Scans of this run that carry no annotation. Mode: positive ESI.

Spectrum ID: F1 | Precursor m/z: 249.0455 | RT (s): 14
147.0133: 100, 119.0186: 62, 161.0292: 55,
129.0032: 51, 143.0188: 49, 131.0184: 43,
173.0301: 37, 137.0276: 31, 101.0076: 27,
155.0183: 21, 185.0284: 16, 171.0146: 14,
149.0275: 13, 113.0075: 12
END

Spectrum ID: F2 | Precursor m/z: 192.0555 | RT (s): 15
173.0291: 100, 131.0191: 84, 119.0196: 68,
161.0300: 60, 143.0199: 56, 101.0084: 55,
155.0198: 46, 149.0285: 40, 185.0298: 31,
137.0304: 30, 145.0334: 23, 113.0091: 22,
174.0315: 21, 133.0353: 17
END

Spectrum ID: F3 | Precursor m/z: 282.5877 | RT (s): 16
173.0290: 100, 161.0295: 51, 155.0193: 47,
185.0296: 46, 143.0175: 34, 192.0540: 28,
203.0399: 27, 221.0486: 21, 183.0488: 20,
147.0385: 19, 127.0365: 19, 153.0387: 17,
131.0198: 17, 174.0317: 16
END

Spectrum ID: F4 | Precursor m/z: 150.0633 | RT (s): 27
105.0352: 100, 95.0485: 20, 77.0407: 13,
106.0398: 6, 150.0621: 5, 127.0060: 4
END

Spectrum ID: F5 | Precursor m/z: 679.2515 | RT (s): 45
365.1360: 100, 337.1046: 52, 366.1400: 21,
338.1090: 13, 367.1423: 3, 243.0973: 2
END

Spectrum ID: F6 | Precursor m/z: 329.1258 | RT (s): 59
149.0592: 100, 105.0332: 27, 205.0358: 17,
217.0773: 10, 187.0282: 7, 150.0625: 4,
199.0652: 4, 161.0469: 4, 169.0215: 4,
223.0500: 3, 143.0369: 3, 127.0069: 2
END

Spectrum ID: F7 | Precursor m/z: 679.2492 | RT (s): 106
365.1353: 100, 337.1028: 56, 366.1361: 24,
338.1055: 11, 367.1402: 4
END

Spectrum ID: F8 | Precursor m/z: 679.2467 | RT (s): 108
365.1350: 100, 337.1036: 62, 366.1373: 23,
338.1074: 11, 367.1385: 4, 339.1125: 2
END

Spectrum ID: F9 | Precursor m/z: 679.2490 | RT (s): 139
365.1341: 100, 337.1030: 58, 366.1362: 24,
338.1072: 9, 185.0798: 3, 367.1346: 2,
365.0477: 2
END

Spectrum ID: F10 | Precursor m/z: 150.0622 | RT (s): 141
105.0337: 100, 95.0480: 39, 77.0394: 8,
106.0467: 6
END

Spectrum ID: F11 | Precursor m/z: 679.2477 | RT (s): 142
365.1338: 100, 337.1035: 48, 366.1381: 28,
338.1065: 10, 185.0785: 3
END

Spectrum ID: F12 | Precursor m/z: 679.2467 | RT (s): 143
365.1341: 100, 337.1032: 51, 366.1385: 20,
338.1053: 11, 367.1413: 4, 185.0792: 3
END

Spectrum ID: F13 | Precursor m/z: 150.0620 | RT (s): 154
105.0337: 100, 95.0496: 20, 77.0392: 15,
106.0388: 5
END

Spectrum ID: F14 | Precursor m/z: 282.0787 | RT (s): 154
124.0855: 100, 108.0434: 65, 125.0872: 58,
204.0416: 46, 205.0426: 42, 157.0126: 38,
206.0392: 38, 92.0491: 30, 156.0098: 29,
93.0525: 29, 214.1120: 26, 109.0470: 21,
122.0700: 16, 158.0075: 16
END

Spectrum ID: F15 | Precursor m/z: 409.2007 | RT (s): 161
409.2007: 100, 391.1913: 98, 392.1956: 20,
393.1979: 4, 407.1871: 2, 209.0766: 2
END

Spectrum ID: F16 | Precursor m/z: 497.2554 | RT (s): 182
497.2551: 100, 479.2445: 52, 495.2379: 20,
137.0584: 16, 480.2494: 7, 271.0955: 5,
481.2522: 4, 337.1037: 4, 283.1525: 3,
231.0510: 3, 267.1606: 3, 281.1306: 2,
277.0987: 2, 251.0836: 2
END

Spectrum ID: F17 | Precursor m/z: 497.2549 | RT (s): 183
497.2551: 100, 267.1544: 79, 479.2440: 66,
181.0480: 60, 495.2395: 30, 268.1604: 19,
137.0574: 18, 337.1040: 16, 253.1355: 12,
480.2476: 10, 281.1322: 7, 251.1204: 7,
271.0948: 7, 249.0652: 7
END

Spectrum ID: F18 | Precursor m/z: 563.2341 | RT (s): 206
319.1051: 100, 301.0938: 37, 263.0774: 30,
337.1033: 25, 247.0924: 24, 267.1539: 21,
320.1091: 15, 245.0655: 12, 321.1286: 9,
563.2367: 8, 317.0682: 5, 302.0931: 5,
323.1427: 5, 227.0568: 5
END

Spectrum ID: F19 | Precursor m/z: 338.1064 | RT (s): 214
338.1029: 100, 245.0595: 39, 89.0588: 29
END

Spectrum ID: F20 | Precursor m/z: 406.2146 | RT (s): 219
406.2162: 100, 403.7077: 24, 89.0600: 13,
133.0850: 13, 403.2057: 12, 251.0835: 10,
177.1108: 7, 359.1794: 6, 381.6972: 6,
277.0881: 6, 105.0334: 5, 183.0734: 5,
207.0556: 5, 144.0738: 5
END

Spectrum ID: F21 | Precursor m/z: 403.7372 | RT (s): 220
89.0606: 100, 133.0875: 98, 381.1968: 82,
233.0716: 69, 177.1097: 58, 251.0783: 57,
277.0978: 50, 262.1198: 48, 218.0977: 45,
181.0377: 45, 174.0713: 43, 196.0876: 33,
321.1163: 32, 167.0666: 32
END

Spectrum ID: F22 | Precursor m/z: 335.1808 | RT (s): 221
230.0686: 100, 105.0332: 59, 215.0216: 49,
285.0627: 44, 197.0111: 33, 267.0524: 28,
179.0011: 16, 149.0587: 16, 163.0270: 16,
207.0527: 13, 181.0373: 12, 225.0625: 9,
145.0161: 7, 160.9906: 6
END

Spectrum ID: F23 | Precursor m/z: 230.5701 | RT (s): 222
105.0339: 100, 215.0211: 87, 197.0102: 63,
149.0589: 56, 179.0005: 31, 160.9908: 13,
95.0490: 10, 106.0365: 10, 216.0249: 9,
150.0614: 8, 198.0144: 6, 163.0258: 5,
77.0389: 5, 181.0380: 4
END

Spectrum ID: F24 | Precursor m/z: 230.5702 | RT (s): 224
105.0338: 100, 215.0217: 97, 149.0587: 63,
197.0112: 58, 179.0009: 38, 160.9911: 15,
95.0491: 11, 106.0368: 9, 150.0625: 7,
77.0386: 7, 216.0242: 6, 163.0276: 6,
198.0141: 5, 119.0008: 5
END

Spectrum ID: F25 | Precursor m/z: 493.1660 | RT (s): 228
301.0936: 100, 151.0379: 36, 319.1052: 32,
285.0633: 30, 283.0851: 23, 267.0528: 21,
302.0973: 16, 215.0217: 12, 303.0279: 12,
185.0814: 12, 197.0122: 10, 233.0784: 7,
181.0471: 7, 281.1318: 6
END

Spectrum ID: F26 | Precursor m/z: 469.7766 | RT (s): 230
467.2621: 100, 133.0834: 47, 177.1136: 34,
233.0747: 34, 89.0600: 33, 261.1061: 32,
468.2605: 22, 468.2152: 20, 247.0831: 19,
197.0112: 17, 251.0780: 17, 240.1094: 16,
285.0616: 16, 262.1220: 15
END

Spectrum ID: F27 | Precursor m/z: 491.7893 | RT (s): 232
133.0842: 100, 301.0970: 72, 89.0605: 56,
177.1107: 38, 303.1334: 33, 283.1482: 33,
469.2492: 27, 233.0776: 24, 144.0784: 22,
281.1740: 22, 221.1366: 21, 319.1048: 21,
265.1423: 21, 489.2674: 20
END

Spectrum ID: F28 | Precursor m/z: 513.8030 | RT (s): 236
89.0591: 100, 133.0843: 88, 305.1362: 84,
124.0802: 41, 211.1691: 40, 144.0766: 28,
177.1127: 25, 135.1110: 24, 301.1003: 23,
303.1140: 23, 511.2541: 23, 285.0609: 22,
233.0798: 21, 102.0674: 18
END

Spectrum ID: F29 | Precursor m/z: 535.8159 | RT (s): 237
133.0850: 100, 89.0592: 50, 177.1116: 49,
166.0889: 39, 533.2825: 36, 144.0766: 32,
337.1046: 31, 188.1031: 28, 277.0959: 19,
221.1379: 13, 534.2855: 13, 325.1237: 12,
134.0869: 11, 131.0675: 11
END

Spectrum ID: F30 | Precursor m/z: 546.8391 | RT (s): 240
337.1034: 100, 338.1066: 23, 233.0777: 16,
133.0849: 7, 339.1101: 3, 545.2864: 3,
89.0601: 2, 365.1320: 2
END

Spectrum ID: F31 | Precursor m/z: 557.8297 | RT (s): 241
133.0853: 100, 89.0611: 67, 177.1105: 63,
337.1045: 57, 277.0962: 42, 151.0368: 39,
102.0663: 32, 259.0865: 27, 124.0790: 26,
144.0797: 25, 229.0720: 24, 149.0577: 21,
166.0872: 21, 146.0902: 20
END

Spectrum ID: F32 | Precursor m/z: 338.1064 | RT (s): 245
338.1089: 100, 336.1823: 24, 84.9612: 18
END

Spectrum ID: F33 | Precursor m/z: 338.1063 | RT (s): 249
338.1102: 100, 336.1837: 41, 149.0585: 39
END

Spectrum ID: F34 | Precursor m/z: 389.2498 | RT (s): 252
389.2490: 100, 217.0800: 21, 227.1274: 5,
125.0972: 5, 235.0903: 5, 247.0836: 4,
167.0726: 4, 189.1078: 3, 109.1014: 3,
373.1954: 3, 191.1008: 3, 306.0858: 3,
233.0728: 3, 135.0443: 3
END

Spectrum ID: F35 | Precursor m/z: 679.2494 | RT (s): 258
365.1342: 100, 337.1032: 54, 366.1371: 26,
338.1052: 10, 351.2142: 7, 365.1895: 6,
335.1806: 6, 363.2148: 4, 363.1754: 4,
367.1678: 3, 367.2103: 3, 351.1738: 2
END

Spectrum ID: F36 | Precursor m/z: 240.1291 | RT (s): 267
105.0331: 100, 163.0747: 24, 106.0355: 10,
95.0489: 6, 164.0787: 4
END

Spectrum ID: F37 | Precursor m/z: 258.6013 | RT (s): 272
105.0334: 100, 163.0744: 43, 215.0216: 41,
197.0115: 29, 179.0002: 15, 106.0365: 8,
95.0489: 8, 160.9900: 7, 164.0778: 5,
216.0253: 4, 233.0354: 3, 198.0118: 3,
229.0356: 3
END

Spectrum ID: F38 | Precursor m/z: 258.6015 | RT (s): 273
105.0337: 100, 163.0743: 42, 215.0220: 29,
197.0105: 14, 179.0005: 9, 106.0367: 8,
164.0781: 6, 160.9909: 4, 95.0483: 2,
77.0394: 2
END

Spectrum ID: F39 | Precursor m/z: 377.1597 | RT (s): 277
258.0995: 100, 215.0216: 71, 295.0841: 53,
197.0111: 41, 313.0943: 30, 197.0825: 27,
105.0337: 23, 179.0005: 19, 206.0859: 13,
209.0676: 13, 191.0584: 11, 277.0741: 9,
145.0686: 8, 216.0238: 8
END

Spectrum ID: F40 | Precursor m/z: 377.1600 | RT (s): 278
258.0995: 100, 215.0211: 58, 295.0829: 44,
197.0113: 37, 105.0339: 22, 197.0817: 22,
313.0945: 21, 179.0002: 19, 206.0876: 17,
191.0595: 10, 209.0665: 9, 145.0667: 8,
296.0854: 7, 259.1020: 6
END

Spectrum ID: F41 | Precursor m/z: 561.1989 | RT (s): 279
323.0783: 100, 341.0887: 61, 313.0934: 52,
295.0842: 45, 215.0222: 29, 197.0098: 19,
261.1069: 18, 324.0835: 18, 342.0901: 14,
314.1010: 10, 277.0744: 9, 178.9999: 8,
323.1783: 7, 321.1647: 7
END

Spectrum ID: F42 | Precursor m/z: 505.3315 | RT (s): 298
505.3338: 100, 227.1241: 13, 503.2940: 10,
503.2689: 9, 245.1354: 8, 261.1074: 5,
125.0951: 5, 283.1474: 4, 233.0744: 4,
181.1211: 4, 453.2484: 4, 209.1155: 4,
285.0982: 4, 191.1044: 4
END

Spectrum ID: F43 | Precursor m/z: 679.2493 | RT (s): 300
365.1344: 100, 337.1029: 56, 366.1380: 28,
351.2130: 18, 338.1061: 15, 367.1120: 7,
353.2283: 7, 285.0977: 5, 247.0850: 4,
349.1998: 3, 367.2066: 3, 385.1865: 3
END

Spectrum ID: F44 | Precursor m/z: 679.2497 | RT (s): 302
365.1354: 100, 337.1037: 58, 366.1358: 19,
338.1078: 12, 351.2084: 7, 353.2271: 7,
387.2027: 4, 367.1208: 4, 335.1755: 3,
365.1914: 3, 367.2103: 3, 285.1017: 3,
349.2000: 2, 247.0813: 2
END

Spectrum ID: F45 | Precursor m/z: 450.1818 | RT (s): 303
333.0966: 100, 450.1795: 97, 447.2356: 39,
447.2672: 32, 139.1092: 26, 259.1524: 24,
245.1340: 23, 125.0965: 21, 227.1271: 21,
241.1430: 19, 203.1278: 16, 233.0776: 14,
448.2635: 14, 261.1065: 12
END

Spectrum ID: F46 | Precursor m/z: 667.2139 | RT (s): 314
353.0983: 100, 337.1035: 78, 338.1045: 17,
354.1008: 17, 335.1791: 8, 335.2177: 6,
609.2519: 6, 355.1046: 5, 227.1394: 3,
353.2249: 2, 337.1978: 2, 339.1121: 2,
549.2292: 2, 665.3953: 2
END

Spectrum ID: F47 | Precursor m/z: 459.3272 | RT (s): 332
459.3295: 100, 457.3116: 11, 280.2611: 7,
149.0607: 6, 163.0726: 5, 119.0835: 4
END

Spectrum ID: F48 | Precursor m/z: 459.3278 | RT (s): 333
459.3279: 100, 457.3095: 8, 280.2645: 4,
353.2062: 4, 159.1174: 4, 105.0367: 3,
121.0994: 3
END

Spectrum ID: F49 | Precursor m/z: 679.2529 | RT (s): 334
365.1352: 100, 337.1036: 54, 366.1374: 20,
338.1087: 11, 385.1881: 11, 335.2190: 4,
351.2076: 4, 367.1824: 4, 367.1388: 3,
363.1758: 3, 336.2259: 3, 677.3046: 3,
353.1985: 3, 337.2315: 2
END

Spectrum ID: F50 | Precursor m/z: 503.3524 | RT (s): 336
503.3545: 100, 501.3354: 20, 261.1069: 13,
501.2849: 12, 501.2175: 5, 371.2102: 5,
262.1116: 5
END

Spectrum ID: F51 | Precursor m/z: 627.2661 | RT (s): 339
624.0342: 100, 624.3044: 79, 627.2687: 65,
625.3143: 44, 439.1639: 32, 227.1279: 32,
457.1776: 29, 625.0397: 20, 453.1814: 19,
263.0808: 16, 471.1950: 15, 133.0864: 13,
440.1721: 13, 245.0677: 11
END

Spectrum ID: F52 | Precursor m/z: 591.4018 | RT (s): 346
591.4054: 100, 589.3832: 25, 337.1018: 22,
227.1286: 16, 371.2100: 12, 387.2380: 12,
189.1083: 11, 245.1396: 10, 589.3282: 9,
401.2222: 8, 369.2200: 7, 413.3389: 7,
415.2304: 7, 125.0977: 6
END

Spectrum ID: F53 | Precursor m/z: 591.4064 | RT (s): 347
591.4058: 100, 589.3929: 45, 227.1271: 37,
337.1046: 30, 189.1093: 16, 369.1980: 16,
539.3167: 15, 387.2366: 15, 589.3051: 15,
245.1369: 13, 371.2093: 13, 381.1349: 13,
279.1555: 12, 125.0948: 12
END

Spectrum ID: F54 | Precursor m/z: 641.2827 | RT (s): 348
641.2819: 100, 453.1786: 73, 227.1268: 50,
471.1870: 33, 263.0781: 20, 454.1849: 18,
415.1622: 12, 639.3292: 9, 472.1923: 8,
245.0719: 7, 301.0963: 7, 337.1027: 7,
125.0964: 5, 228.1306: 5
END

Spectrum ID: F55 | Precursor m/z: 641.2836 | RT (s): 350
641.2820: 100, 453.1764: 76, 227.1252: 46,
471.1885: 36, 263.0805: 22, 639.3311: 21,
454.1800: 16, 301.0921: 12, 245.0680: 11,
228.1269: 11, 337.1079: 10, 415.1600: 9,
472.1868: 9, 638.3306: 8
END

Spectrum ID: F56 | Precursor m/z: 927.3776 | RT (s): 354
927.3786: 100, 867.3588: 17, 868.3572: 10,
807.3382: 8, 808.3464: 4, 365.2106: 4,
869.3665: 4, 425.2351: 3, 747.3224: 3,
305.1918: 2, 687.2881: 2, 809.3451: 2,
613.2936: 2, 426.2354: 1
END

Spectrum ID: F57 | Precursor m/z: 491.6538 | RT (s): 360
334.0950: 100, 149.0591: 52, 105.0336: 29,
475.1053: 28, 335.0986: 12, 371.0795: 11,
215.0223: 9, 389.0895: 9, 285.0630: 8,
476.1086: 8, 267.0527: 6, 197.0114: 6,
150.0625: 5, 345.0636: 3
END

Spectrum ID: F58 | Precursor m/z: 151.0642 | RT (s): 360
105.0353: 100, 95.0495: 30, 77.0395: 21,
149.0589: 18, 106.0384: 15, 96.0528: 3,
78.0428: 3
END

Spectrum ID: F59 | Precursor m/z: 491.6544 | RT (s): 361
334.0950: 100, 149.0591: 57, 105.0337: 32,
475.1052: 29, 371.0793: 12, 335.0980: 12,
215.0217: 11, 389.0898: 10, 285.0632: 9,
476.1094: 8, 150.0625: 7, 197.0115: 7,
267.0527: 6, 179.0008: 4
END

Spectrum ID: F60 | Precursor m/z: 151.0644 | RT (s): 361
105.0353: 100, 95.0496: 31, 77.0393: 19,
149.0591: 18, 106.0382: 16, 96.0527: 4,
78.0431: 2
END

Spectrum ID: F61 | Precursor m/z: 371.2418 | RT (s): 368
149.0592: 100, 125.0956: 16, 245.0711: 10,
371.2398: 10, 105.0311: 8, 171.1017: 6,
109.1013: 5, 369.2585: 4, 97.1035: 4,
319.1041: 4, 227.0630: 4, 189.1110: 4,
127.1109: 4, 301.0917: 3
END

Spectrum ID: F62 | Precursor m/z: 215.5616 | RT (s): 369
197.0117: 100, 105.0343: 76, 179.0018: 36,
160.9909: 16, 95.0472: 11, 77.0388: 9,
117.0005: 6, 106.0368: 5, 198.0172: 4
END

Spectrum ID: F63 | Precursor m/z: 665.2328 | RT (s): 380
351.1198: 100, 337.1038: 65, 352.1237: 20,
338.1073: 13, 353.1260: 3, 371.2143: 3,
373.2280: 2
END

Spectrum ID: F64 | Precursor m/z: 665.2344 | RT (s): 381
351.1195: 100, 337.1039: 66, 352.1230: 21,
338.1066: 12, 371.2080: 7, 353.1258: 5,
663.4168: 3, 389.2203: 2, 337.2356: 2
END

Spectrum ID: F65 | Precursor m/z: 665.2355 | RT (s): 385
351.1200: 100, 337.1042: 90, 663.4291: 38,
345.1776: 30, 338.1072: 19, 352.1201: 17,
371.2016: 7, 346.1788: 7, 335.2232: 6,
353.1205: 6, 349.2022: 6, 663.3352: 5,
369.1936: 4, 367.1781: 4
END

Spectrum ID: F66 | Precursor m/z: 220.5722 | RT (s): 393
215.0220: 100, 105.0337: 64, 197.0117: 49,
179.0007: 30, 150.9829: 17, 77.0403: 12,
168.9970: 10, 106.0385: 9, 160.9900: 8,
216.0239: 8, 198.0141: 8, 95.0501: 6,
209.0232: 5
END

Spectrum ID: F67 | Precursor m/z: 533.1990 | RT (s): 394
503.1368: 100, 362.1266: 84, 105.0336: 77,
163.0748: 60, 504.1388: 33, 521.1451: 13,
363.1294: 12, 215.0223: 12, 399.1121: 9,
197.0117: 9, 164.0775: 7, 149.0608: 6,
179.0008: 5, 106.0365: 5
END

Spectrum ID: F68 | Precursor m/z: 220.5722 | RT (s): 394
215.0220: 100, 197.0125: 67, 105.0346: 62,
179.0023: 36, 150.9846: 29, 168.9937: 18,
160.9899: 15, 95.0493: 12, 198.0126: 11,
216.0277: 9, 212.9846: 8, 106.0366: 8,
148.9879: 6, 151.9864: 6
END

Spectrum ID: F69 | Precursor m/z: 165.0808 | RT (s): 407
105.0354: 100, 95.0495: 30, 77.0397: 17,
106.0386: 12, 96.0531: 3
END

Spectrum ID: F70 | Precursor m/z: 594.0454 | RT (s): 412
133.0877: 100, 247.2096: 70, 89.0617: 58,
121.0666: 50, 177.1160: 46, 451.2376: 45,
407.2099: 39, 166.0920: 34, 495.2610: 34,
144.0799: 29, 591.4092: 26, 291.2352: 23,
124.0815: 22, 363.1806: 20
END

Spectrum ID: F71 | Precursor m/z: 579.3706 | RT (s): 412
133.0876: 100, 247.2090: 53, 177.1142: 51,
121.0658: 51, 89.0619: 46, 451.2369: 46,
144.0783: 43, 407.2079: 31, 291.2341: 29,
495.2619: 28, 166.0912: 27, 102.0701: 21,
165.0932: 21, 124.0813: 21
END

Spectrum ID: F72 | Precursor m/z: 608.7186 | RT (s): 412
605.4310: 100, 606.4304: 56, 133.0872: 27,
247.2074: 21, 177.1149: 19, 144.0782: 16,
89.0607: 14, 451.2389: 14, 407.2090: 14,
121.0669: 13, 495.2608: 11, 291.2366: 10,
102.0697: 9, 166.0907: 8
END

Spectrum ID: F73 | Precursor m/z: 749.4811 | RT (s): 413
133.0891: 100, 247.2117: 61, 177.1165: 54,
746.4579: 52, 291.2396: 51, 746.9651: 46,
89.0629: 43, 144.0811: 33, 121.0688: 30,
166.0946: 25, 747.4759: 25, 451.2422: 22,
165.0944: 21, 124.0843: 21
END

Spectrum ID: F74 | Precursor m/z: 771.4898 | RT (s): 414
771.4816: 100, 133.0896: 12, 247.2121: 7,
768.4727: 7, 768.9804: 7, 177.1166: 6,
291.2405: 6, 769.4915: 5, 89.0631: 4,
144.0811: 4, 451.2427: 3, 166.0948: 3,
407.2147: 2, 121.0686: 2
END

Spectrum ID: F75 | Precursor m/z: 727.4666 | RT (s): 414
133.0894: 100, 724.4465: 63, 724.9490: 57,
247.2121: 54, 177.1163: 49, 291.2400: 48,
89.0628: 41, 144.0806: 28, 166.0948: 27,
725.4526: 25, 121.0680: 22, 102.0712: 20,
451.2434: 20, 124.0838: 19
END

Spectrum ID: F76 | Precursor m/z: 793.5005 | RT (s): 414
793.4950: 100, 133.0894: 11, 790.9949: 7,
291.2400: 7, 790.4844: 7, 177.1162: 7,
247.2114: 6, 144.0806: 5, 89.0630: 5,
791.5051: 4, 166.0947: 3, 451.2448: 3,
407.2160: 3, 495.2689: 2
END

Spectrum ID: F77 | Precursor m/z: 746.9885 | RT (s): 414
133.0897: 100, 247.2117: 58, 291.2399: 52,
177.1166: 49, 89.0629: 36, 144.0806: 33,
121.0682: 26, 451.2415: 23, 166.0950: 22,
165.0949: 21, 407.2142: 19, 221.1450: 17,
188.1082: 17, 124.0839: 17
END

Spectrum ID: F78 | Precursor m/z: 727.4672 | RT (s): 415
727.4591: 100, 133.0902: 11, 724.4487: 7,
247.2136: 7, 724.9545: 6, 291.2415: 5,
177.1180: 5, 89.0631: 4, 725.4602: 3,
144.0820: 3, 166.0955: 3, 121.0689: 3,
451.2456: 3, 407.2178: 2
END

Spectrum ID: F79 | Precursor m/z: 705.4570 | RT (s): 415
365.1483: 100, 366.1518: 19, 133.0904: 3,
163.0811: 3, 702.4354: 3, 247.2146: 2,
367.1546: 2, 702.9383: 2
END

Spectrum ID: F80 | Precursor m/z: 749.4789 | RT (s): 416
749.4731: 100, 133.0902: 10, 746.4624: 7,
247.2130: 6, 746.9679: 6, 291.2426: 6,
177.1181: 5, 144.0812: 4, 747.4774: 3,
89.0632: 3, 451.2448: 3, 188.1100: 3,
121.0690: 3, 166.0950: 3
END

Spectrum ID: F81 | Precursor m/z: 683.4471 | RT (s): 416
133.0906: 100, 680.4227: 81, 247.2141: 65,
366.1521: 61, 680.9227: 59, 365.1490: 57,
177.1180: 50, 341.2778: 42, 291.2407: 42,
681.4254: 39, 89.0634: 38, 121.0690: 33,
144.0811: 33, 451.2458: 28
END

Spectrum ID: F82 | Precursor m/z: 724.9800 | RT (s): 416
133.0903: 100, 247.2138: 66, 177.1183: 51,
291.2413: 49, 144.0814: 38, 89.0636: 37,
365.1483: 27, 451.2448: 26, 121.0688: 25,
166.0952: 23, 407.2174: 20, 221.1448: 19,
495.2721: 19, 165.0960: 18
END

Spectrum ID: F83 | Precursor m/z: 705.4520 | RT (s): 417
705.4466: 100, 365.1490: 35, 133.0909: 8,
366.1517: 6, 702.4384: 5, 702.9400: 5,
247.2152: 5, 291.2428: 5, 177.1182: 4,
89.0634: 3, 144.0816: 3, 166.0950: 3,
703.4446: 2, 451.2459: 2
END

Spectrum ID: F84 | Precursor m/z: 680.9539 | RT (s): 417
365.1485: 100, 133.0909: 40, 337.1171: 36,
247.2141: 34, 177.1192: 24, 291.2424: 22,
366.1536: 21, 144.0817: 14, 121.0690: 14,
89.0639: 13, 451.2437: 12, 677.4647: 12,
495.2731: 10, 147.0853: 10
END

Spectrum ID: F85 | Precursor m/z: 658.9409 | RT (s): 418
133.0902: 100, 247.2143: 76, 291.2405: 60,
177.1180: 53, 89.0638: 50, 144.0820: 35,
451.2465: 35, 121.0689: 33, 365.1495: 31,
407.2198: 29, 165.0966: 25, 166.0963: 24,
147.0862: 22, 495.2738: 22
END

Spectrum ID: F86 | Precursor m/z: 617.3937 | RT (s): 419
617.3893: 100, 614.3794: 9, 540.0246: 7,
614.8829: 6, 133.0900: 6, 247.2136: 4,
121.0686: 3, 177.1170: 3, 319.2356: 3,
615.3829: 3, 89.0634: 3, 478.0065: 2,
451.2440: 2, 291.2419: 2
END

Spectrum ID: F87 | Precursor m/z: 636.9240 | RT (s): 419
133.0896: 100, 337.1159: 76, 247.2139: 66,
633.4370: 47, 291.2409: 45, 177.1190: 42,
121.0689: 40, 89.0639: 38, 451.2448: 34,
144.0823: 31, 634.4431: 31, 338.1177: 26,
166.0948: 26, 407.2182: 23
END

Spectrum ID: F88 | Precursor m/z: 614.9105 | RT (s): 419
319.2350: 100, 133.0903: 31, 320.2384: 20,
247.2135: 20, 177.1177: 16, 121.0689: 14,
89.0634: 12, 166.0949: 10, 291.2423: 10,
147.0861: 9, 451.2448: 9, 407.2163: 8,
144.0814: 8, 495.2723: 7
END

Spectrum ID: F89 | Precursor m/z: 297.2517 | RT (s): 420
169.1278: 100, 95.0894: 28, 155.1481: 24,
81.0736: 22, 109.1048: 19, 135.1211: 13,
93.0739: 13, 170.1308: 11, 107.0895: 10,
127.1159: 7, 121.1056: 7, 181.1637: 6,
279.2434: 6, 137.1359: 6
END

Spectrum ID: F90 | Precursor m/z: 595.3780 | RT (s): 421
595.3749: 100, 592.3666: 10, 133.0907: 8,
592.8683: 6, 121.0690: 4, 247.2134: 4,
89.0636: 4, 593.3728: 3, 177.1196: 3,
291.2416: 3, 451.2420: 2, 297.2493: 2,
166.0955: 2, 144.0820: 2
END

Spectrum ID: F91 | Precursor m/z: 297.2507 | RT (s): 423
183.1428: 100, 169.1627: 32, 95.0883: 25,
153.1320: 19, 109.1046: 18, 251.2442: 16,
81.0732: 14, 169.1273: 14, 135.1199: 14,
184.1459: 12, 93.0727: 11, 121.1035: 8,
107.0892: 6, 113.0622: 6
END

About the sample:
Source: Homo sapiens
Acquired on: maXis
Preparation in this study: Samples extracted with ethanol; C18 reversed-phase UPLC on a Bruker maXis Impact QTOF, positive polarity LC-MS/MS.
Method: C18 RP-UPLC maXis Impact positive mode
Material: skin swab
Clinical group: healthy late preterm infant
